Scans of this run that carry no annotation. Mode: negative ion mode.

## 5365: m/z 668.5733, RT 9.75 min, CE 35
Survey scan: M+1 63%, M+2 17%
#Peak m/z, height
85.0527, 793
91.9385, 803
164.2053, 837
301.0139, 875
339.8215, 859
530.1906, 999
548.4925, 883

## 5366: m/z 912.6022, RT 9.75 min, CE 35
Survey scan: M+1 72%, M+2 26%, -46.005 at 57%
#Peak m/z, height
131.0732, 42
136.9041, 39
171.1017, 49
308.7174, 57
389.7985, 54
434.6641, 58
469.9380, 51
679.6969, 54
730.4817, 54
739.5614, 55
745.5076, 90
759.5239, 71
776.5477, 299
801.1544, 64
866.5960, 999

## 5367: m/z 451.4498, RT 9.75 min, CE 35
#Peak m/z, height
77.9503, 120
193.7981, 112
199.9882, 106
201.1068, 120
394.1169, 118
451.4505, 999

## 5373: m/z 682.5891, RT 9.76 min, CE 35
#Peak m/z, height
95.9181, 847
119.0598, 944
147.1909, 903
270.7730, 890
506.1204, 999

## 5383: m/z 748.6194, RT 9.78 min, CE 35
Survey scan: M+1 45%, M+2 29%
#Peak m/z, height
89.9941, 56
95.8767, 70
99.1375, 67
102.0862, 61
104.9100, 63
106.9513, 61
110.0201, 59
169.9598, 101
210.2131, 110
247.1905, 104
295.1937, 93
354.0170, 104
374.2895, 417
385.1603, 123
477.3585, 117
712.6431, 999

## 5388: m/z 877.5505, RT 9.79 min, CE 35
#Peak m/z, height
100.9330, 52
115.9199, 34
158.9743, 56
609.5074, 54
627.5214, 52
699.5571, 999
741.6040, 689
815.6253, 34
831.6534, 733

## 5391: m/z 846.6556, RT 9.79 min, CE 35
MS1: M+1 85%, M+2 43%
#Peak m/z, height
149.8613, 130
395.2247, 154
415.2986, 189
419.1726, 164
446.1890, 157
713.0964, 159
745.6350, 167
846.6557, 999

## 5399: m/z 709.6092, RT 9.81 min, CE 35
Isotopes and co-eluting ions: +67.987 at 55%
#Peak m/z, height
112.9854, 999
115.1423, 633
207.8778, 720
245.0676, 529
287.8801, 560
323.3805, 558
479.1455, 550
648.7392, 618

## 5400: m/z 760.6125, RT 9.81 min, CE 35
#Peak m/z, height
92.0809, 123
102.9675, 140
109.8637, 137
112.9848, 999
112.9885, 173
137.9994, 159
146.9583, 169
155.9362, 175
178.0237, 170
180.7964, 187
407.5013, 210
482.9008, 211
622.5522, 250
627.9468, 217

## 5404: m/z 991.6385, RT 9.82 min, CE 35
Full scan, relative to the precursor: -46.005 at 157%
#Peak m/z, height
100.9327, 701
104.1205, 675
104.8682, 490
112.9849, 737
118.0968, 796
127.8687, 622
148.8856, 785
175.0814, 908
251.8715, 999
325.2838, 998
864.1082, 902

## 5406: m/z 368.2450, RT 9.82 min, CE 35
#Peak m/z, height
73.0631, 316
90.9787, 247
133.9255, 272
224.0760, 898
296.0963, 657
315.8789, 264
324.0914, 999

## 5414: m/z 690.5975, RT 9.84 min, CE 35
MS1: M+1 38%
#Peak m/z, height
184.2131, 645
198.9989, 573
277.0332, 779
326.3895, 630
376.1823, 616
524.2361, 719
554.3320, 813
690.6004, 999

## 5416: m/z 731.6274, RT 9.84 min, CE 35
#Peak m/z, height
84.0090, 174
161.9920, 76
205.9173, 80
215.0905, 84
375.2394, 138
396.0032, 95
462.2878, 361
463.2904, 733
524.4223, 80
552.3373, 190
553.3401, 664
559.8264, 89
595.3875, 378
646.6154, 250
665.1591, 84
685.4370, 999
685.6473, 248

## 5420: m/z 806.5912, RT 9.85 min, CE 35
#Peak m/z, height
100.9327, 92
115.9197, 74
158.9742, 135
610.5102, 38
627.5174, 260
628.5202, 999
760.6165, 601

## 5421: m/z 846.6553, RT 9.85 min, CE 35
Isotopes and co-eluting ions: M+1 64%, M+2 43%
#Peak m/z, height
100.0852, 97
102.8548, 95
104.9339, 89
104.9392, 142
115.8397, 137
127.0099, 124
187.8415, 146
224.0664, 177
362.2185, 177
467.4746, 189
695.9583, 207
703.0389, 188
783.1343, 178
846.6573, 999

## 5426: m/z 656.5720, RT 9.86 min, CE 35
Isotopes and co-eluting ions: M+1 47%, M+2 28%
#Peak m/z, height
133.1000, 981
184.9034, 824
217.7767, 852
233.1638, 848
281.3413, 900
325.9557, 863
357.1246, 842
543.5333, 999
543.6690, 841

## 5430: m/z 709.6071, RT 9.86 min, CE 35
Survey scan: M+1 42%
#Peak m/z, height
112.9855, 419
185.7758, 195
230.8242, 206
349.0771, 218
412.7709, 253
644.6960, 221
663.6151, 999
698.2031, 233

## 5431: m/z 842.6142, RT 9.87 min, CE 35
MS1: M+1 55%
#Peak m/z, height
94.0741, 52
100.9329, 786
115.9198, 571
116.8594, 81
158.9744, 999
199.8996, 89
217.2411, 99
218.0315, 96
246.8761, 113
266.8754, 107
303.8943, 114
414.6516, 98
459.3814, 96
470.5154, 109
706.4984, 183
778.5449, 283
796.5595, 735

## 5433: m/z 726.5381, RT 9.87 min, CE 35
#Peak m/z, height
99.9407, 254
112.9856, 999
116.9625, 263
137.8499, 227
211.8115, 314
356.2815, 300
462.2850, 353
680.6219, 438

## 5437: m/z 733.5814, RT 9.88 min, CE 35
#Peak m/z, height
83.9185, 77
89.0515, 67
93.9102, 76
104.8675, 121
110.9943, 125
112.9849, 999
126.0692, 111
131.0996, 122
303.6673, 161
374.4327, 180
512.1344, 160
628.5205, 495
688.4280, 248
688.5797, 478

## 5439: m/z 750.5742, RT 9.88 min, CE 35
#Peak m/z, height
102.9561, 621
132.8731, 635
176.9141, 844
198.0334, 870
320.9959, 971
337.7829, 999
403.0204, 854
422.3652, 873
640.8038, 875

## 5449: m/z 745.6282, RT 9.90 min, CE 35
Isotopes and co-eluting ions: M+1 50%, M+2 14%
#Peak m/z, height
90.0898, 538
94.9626, 481
99.0627, 514
133.8515, 687
134.9154, 772
156.0029, 703
240.3022, 781
301.8389, 980
453.3668, 934
493.0201, 872
620.5541, 999

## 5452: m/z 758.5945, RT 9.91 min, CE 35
#Peak m/z, height
97.8972, 239
107.1106, 253
110.9750, 999
120.0557, 263
125.1250, 258
128.9957, 286
227.1840, 475
285.1010, 401
305.9560, 439
328.9548, 448
355.9747, 437
361.8037, 387
397.0661, 424
492.0318, 499
627.5546, 479
703.2896, 434
712.4570, 935

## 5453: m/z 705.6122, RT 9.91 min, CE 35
#Peak m/z, height
84.0089, 999
242.2779, 885
306.0930, 669
385.0607, 752
437.1656, 869
609.1808, 754
642.9258, 748
650.1196, 704

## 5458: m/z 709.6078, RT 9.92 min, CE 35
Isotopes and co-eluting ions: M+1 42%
#Peak m/z, height
84.9705, 230
85.1031, 226
157.0215, 240
188.7852, 234
368.7678, 240
388.9812, 293
469.6978, 266
619.5633, 424
663.6160, 999

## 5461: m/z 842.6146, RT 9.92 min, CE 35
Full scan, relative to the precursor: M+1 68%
#Peak m/z, height
100.9329, 749
104.0233, 31
115.9199, 468
116.9277, 51
158.9745, 999
183.2047, 54
289.0994, 81
377.3802, 66
478.5589, 63
635.8859, 61
706.4975, 192
740.9600, 60
750.6065, 84
778.5460, 234
796.5609, 428

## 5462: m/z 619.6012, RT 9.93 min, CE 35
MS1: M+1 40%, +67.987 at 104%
#Peak m/z, height
160.8897, 878
246.0041, 888
369.2269, 997
434.2517, 999
485.0277, 890
534.7000, 915

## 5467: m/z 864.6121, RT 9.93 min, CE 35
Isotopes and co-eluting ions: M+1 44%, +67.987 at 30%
#Peak m/z, height
90.9152, 39
97.0380, 44
98.1218, 49
100.0610, 44
109.0525, 57
110.9994, 47
112.9848, 999
159.8733, 70
159.8809, 63
160.1841, 65
180.9722, 125
181.1515, 84
237.2794, 80
399.4352, 83
434.7082, 92
447.1855, 103
591.3460, 84
855.3583, 105

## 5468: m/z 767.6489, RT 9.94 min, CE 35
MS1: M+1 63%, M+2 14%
#Peak m/z, height
91.9172, 42
101.9734, 43
107.9494, 41
119.0464, 60
144.8988, 58
151.8579, 54
157.1318, 58
215.9442, 81
337.3439, 128
397.2451, 71
401.3481, 75
430.3391, 82
453.7615, 73
491.3606, 78
521.0967, 80
629.5217, 111
631.5219, 123
682.6323, 999
687.8259, 95
702.0233, 103
721.5762, 89

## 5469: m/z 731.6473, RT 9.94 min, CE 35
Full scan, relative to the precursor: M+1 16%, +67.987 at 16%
#Peak m/z, height
337.3471, 43
338.3499, 54
339.3522, 79
384.3540, 55
385.3574, 72
462.2856, 86
463.2867, 127
552.3327, 48
553.3359, 129
595.3834, 113
683.6375, 72
684.6366, 64
685.4323, 220
685.6416, 999
695.6347, 37

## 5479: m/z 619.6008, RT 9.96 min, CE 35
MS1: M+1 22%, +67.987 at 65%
#Peak m/z, height
185.2004, 864
189.9182, 790
193.9971, 905
214.1444, 952
261.3030, 958
331.0757, 999
465.2912, 900

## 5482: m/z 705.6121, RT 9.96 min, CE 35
#Peak m/z, height
115.0264, 761
155.8798, 975
249.0486, 874
273.0677, 996
294.6833, 913
346.2582, 833
413.7561, 852
423.0947, 978
488.9199, 999
524.6659, 816
583.4051, 899
626.5041, 884
635.5933, 840
655.3124, 882

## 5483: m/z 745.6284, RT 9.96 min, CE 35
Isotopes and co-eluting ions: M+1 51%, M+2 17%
#Peak m/z, height
90.0602, 382
104.0590, 501
133.9714, 721
139.8455, 703
244.7928, 888
349.9535, 941
394.1971, 899
531.2256, 926
533.6643, 907
564.3726, 891
592.1147, 999

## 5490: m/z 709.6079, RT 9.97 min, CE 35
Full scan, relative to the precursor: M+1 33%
#Peak m/z, height
82.0922, 433
83.0341, 352
112.9855, 999
146.0942, 402
160.8543, 385
331.6929, 479
523.4293, 435
547.3344, 438
584.0876, 442
656.3090, 517
663.6135, 952

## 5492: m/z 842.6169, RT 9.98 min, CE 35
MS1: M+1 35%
#Peak m/z, height
97.1220, 83
104.8982, 78
112.9846, 206
114.9528, 84
115.9200, 185
158.9744, 264
316.0265, 156
417.3793, 142
472.1950, 142
677.6539, 163
706.4965, 197
709.3854, 145
778.5440, 369
796.5600, 999

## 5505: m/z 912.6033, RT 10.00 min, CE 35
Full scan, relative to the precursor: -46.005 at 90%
#Peak m/z, height
262.0608, 44
275.2605, 40
553.3006, 44
764.2478, 48
776.5474, 301
840.0349, 48
850.5688, 66
866.5965, 999

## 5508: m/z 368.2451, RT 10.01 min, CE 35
#Peak m/z, height
222.0237, 246
224.0760, 686
260.2149, 256
296.0961, 310
301.8710, 275
324.0913, 999
337.3165, 257

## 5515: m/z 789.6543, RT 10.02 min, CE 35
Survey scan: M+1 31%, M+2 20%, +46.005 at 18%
#Peak m/z, height
100.0616, 538
112.9845, 764
117.8854, 636
118.1120, 638
120.0205, 584
135.8667, 661
143.1210, 755
171.9299, 843
415.7456, 936
436.1696, 999

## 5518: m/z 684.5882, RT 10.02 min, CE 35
#Peak m/z, height
112.9848, 260
505.3179, 312
506.3203, 999
638.4176, 465

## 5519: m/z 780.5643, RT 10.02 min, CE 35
#Peak m/z, height
164.1206, 999
192.8510, 787
214.8320, 834
222.1644, 814
227.2365, 750
247.1578, 770
273.0140, 867
366.7350, 842
418.9230, 919
450.4216, 847
631.9622, 948

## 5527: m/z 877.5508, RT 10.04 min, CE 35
#Peak m/z, height
100.9330, 44
158.9745, 50
609.5081, 70
627.5182, 58
699.5573, 999
699.6271, 37
741.6045, 859
831.6538, 731

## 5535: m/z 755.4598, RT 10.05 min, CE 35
#Peak m/z, height
96.0350, 64
105.9753, 89
116.1082, 74
128.9828, 94
138.8939, 88
158.9740, 115
577.3574, 881
619.4027, 535
709.4545, 999

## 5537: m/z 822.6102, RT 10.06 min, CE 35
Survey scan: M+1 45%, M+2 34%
#Peak m/z, height
90.9965, 478
95.9635, 466
112.1234, 619
161.0093, 779
172.8185, 740
214.7882, 816
400.3136, 930
437.8302, 888
459.1950, 999
532.9202, 900
723.9129, 968

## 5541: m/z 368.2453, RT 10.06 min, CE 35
#Peak m/z, height
87.0785, 295
102.8811, 268
132.0199, 343
156.9978, 294
183.0494, 275
199.0447, 329
224.0759, 999
249.9461, 321
262.8195, 269
296.0964, 717
324.0919, 823

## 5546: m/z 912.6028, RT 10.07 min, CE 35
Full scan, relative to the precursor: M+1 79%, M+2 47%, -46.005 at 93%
#Peak m/z, height
179.1749, 38
188.8673, 37
196.9128, 34
219.9691, 35
248.9991, 37
338.1425, 32
358.3524, 36
558.8983, 45
584.6223, 55
776.5464, 229
846.4407, 52
850.5679, 57
866.5969, 999

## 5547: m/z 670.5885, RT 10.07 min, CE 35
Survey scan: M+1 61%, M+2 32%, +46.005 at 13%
#Peak m/z, height
85.0249, 796
222.0351, 931
224.1110, 840
336.1511, 999
405.2419, 879
564.9641, 859

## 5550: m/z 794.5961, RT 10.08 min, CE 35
#Peak m/z, height
100.9673, 544
103.0597, 596
158.9738, 857
230.0801, 956
257.2887, 953
288.2629, 933
584.5660, 999

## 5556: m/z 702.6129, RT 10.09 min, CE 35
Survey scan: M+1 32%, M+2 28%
#Peak m/z, height
194.1352, 185
203.8807, 170
429.3947, 184
490.5845, 217
642.3026, 223
702.6201, 999

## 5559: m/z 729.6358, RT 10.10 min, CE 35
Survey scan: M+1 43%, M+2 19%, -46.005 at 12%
#Peak m/z, height
85.9392, 177
93.9751, 186
104.9372, 209
112.9426, 193
189.2332, 197
279.6989, 215
591.5256, 208
666.0458, 249
683.6403, 999
729.6405, 326

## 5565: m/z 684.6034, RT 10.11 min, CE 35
#Peak m/z, height
112.9848, 263
128.8984, 99
183.1223, 89
200.8319, 80
505.3181, 261
506.3202, 999
638.4170, 601
663.8438, 95

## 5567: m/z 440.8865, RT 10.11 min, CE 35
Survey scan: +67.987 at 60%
#Peak m/z, height
109.1339, 120
146.9604, 310
146.9762, 132
174.9551, 999
189.8015, 160
210.0186, 113
304.9123, 899
382.1602, 123

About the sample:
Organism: Homo sapiens
MS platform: Obitrap ID-X Tribrid
Run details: clinical group: deceased body donor; material: tibial bone; method: HILIC, negative ESI, metabolomics; time: 219 days post-mortem; decomposition stage: Skeletonised
Study: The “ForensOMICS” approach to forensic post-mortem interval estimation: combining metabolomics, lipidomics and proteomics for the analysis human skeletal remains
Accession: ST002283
